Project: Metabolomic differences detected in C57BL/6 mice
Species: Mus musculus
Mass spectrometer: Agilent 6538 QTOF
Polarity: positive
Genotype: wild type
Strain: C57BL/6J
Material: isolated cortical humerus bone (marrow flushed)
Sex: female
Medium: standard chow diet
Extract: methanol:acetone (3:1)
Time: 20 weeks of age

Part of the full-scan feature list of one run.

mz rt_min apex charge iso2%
472.913 0.16 1.7e3 - -
786.816 0.16 1.4e3 - -
427.083 0.16 1.2e3 - -
135.102 0.18 3.3e3 - -
252.965 0.18 2.5e3 - -
165.009 0.18 2.2e3 - -
1042.789 0.18 2.2e3 1 -
190.039 0.18 2.1e3 - -
515.882 0.18 1.8e3 - -
540.887 0.18 1.7e3 - -
567.882 0.18 1.4e3 - -
610.910 0.18 1.4e3 - -
855.817 0.18 1.4e3 - -
218.915 0.18 1.3e3 - -
692.827 0.18 1.3e3 - -
446.879 0.18 1.2e3 - -
734.793 0.18 1.2e3 - -
596.894 0.18 1.1e3 - -
812.850 0.18 1.1e3 - -
243.936 0.21 4.5e3 - -
256.957 0.21 4.4e3 - -
906.816 0.21 3.8e3 - -
291.116 0.21 2.8e3 - -
101.114 0.21 2.8e3 - -
111.091 0.21 2.1e3 - -
651.855 0.21 2.1e3 - -
213.144 0.21 1.9e3 - -
311.923 0.21 1.8e3 - -
273.160 0.21 1.6e3 - -
624.837 0.21 1.5e3 - -
991.795 0.21 1.4e3 - -
404.912 0.21 1.4e3 - -
610.902 0.21 1.4e3 - -
760.812 0.21 1.3e3 - -
882.847 0.21 1.2e3 - -
896.786 0.21 1.1e3 - -
1246.749 0.21 1.1e3 - -
331.204 0.23 2.5e3 - -
369.258 0.23 2.2e3 - -
284.326 0.23 1.8e3 - -
507.324 0.23 1.7e3 - -
198.993 0.23 1.7e3 - -
241.039 0.23 1.5e3 - -
263.081 0.23 1.4e3 - -
570.920 0.23 1.3e3 - -
172.984 0.23 1.3e3 - -
121.964 0.23 1.3e3 - -
839.833 0.23 1.3e3 - -
190.155 0.23 1.3e3 - -
383.269 0.23 1.1e3 - -
231.058 0.25 3.9e3 - -
242.922 0.25 2.8e3 - -
149.110 0.25 1.9e3 - -
447.901 0.25 1.7e3 - -
276.059 0.25 1.4e3 - -
923.803 0.25 1.4e3 - -
277.100 0.25 1.2e3 - -
460.919 0.25 1.2e3 - -
802.778 0.25 1.1e3 - -
366.956 0.27 1.8e3 - -
447.894 0.27 1.7e3 - -
355.279 0.27 1.6e3 - -
310.303 0.27 1.4e3 - -
324.942 0.27 1.4e3 - -
556.848 0.27 1.4e3 - -
787.831 0.27 1.3e3 - -
205.038 0.27 1.3e3 - -
399.298 0.27 1.1e3 - -
152.115 0.30 2.8e3 - -
166.128 0.30 2.7e3 - -
274.058 0.30 2.5e3 - -
259.108 0.30 1.8e3 - -
178.154 0.30 1.7e3 - -
719.843 0.30 1.7e3 - -
528.902 0.30 1.6e3 - -
542.919 0.30 1.5e3 - -
352.890 0.30 1.5e3 - -
828.802 0.30 1.3e3 - -
420.882 0.30 1.3e3 - -
338.958 0.30 1.3e3 - -
176.141 0.32 5.1e3 - -
216.918 0.32 4.2e3 - -
215.119 0.32 3.7e3 - -
254.244 0.32 2.4e3 - -
104.104 0.32 2.3e3 - -
583.873 0.32 2.2e3 - -
282.271 0.32 2.1e3 - -
163.130 0.32 2.0e3 - -
296.289 0.32 1.8e3 - -
608.866 0.32 1.8e3 - -
126.973 0.32 1.6e3 - -
379.913 0.32 1.4e3 - -
1178.763 0.32 1.3e3 - -
378.897 0.32 1.2e3 - -
664.874 0.32 1.2e3 - -
198.125 0.34 3.1e3 - -
240.230 0.34 1.8e3 - -
1110.774 0.34 1.5e3 - -
502.931 0.34 1.4e3 - -
488.867 0.34 1.4e3 - -
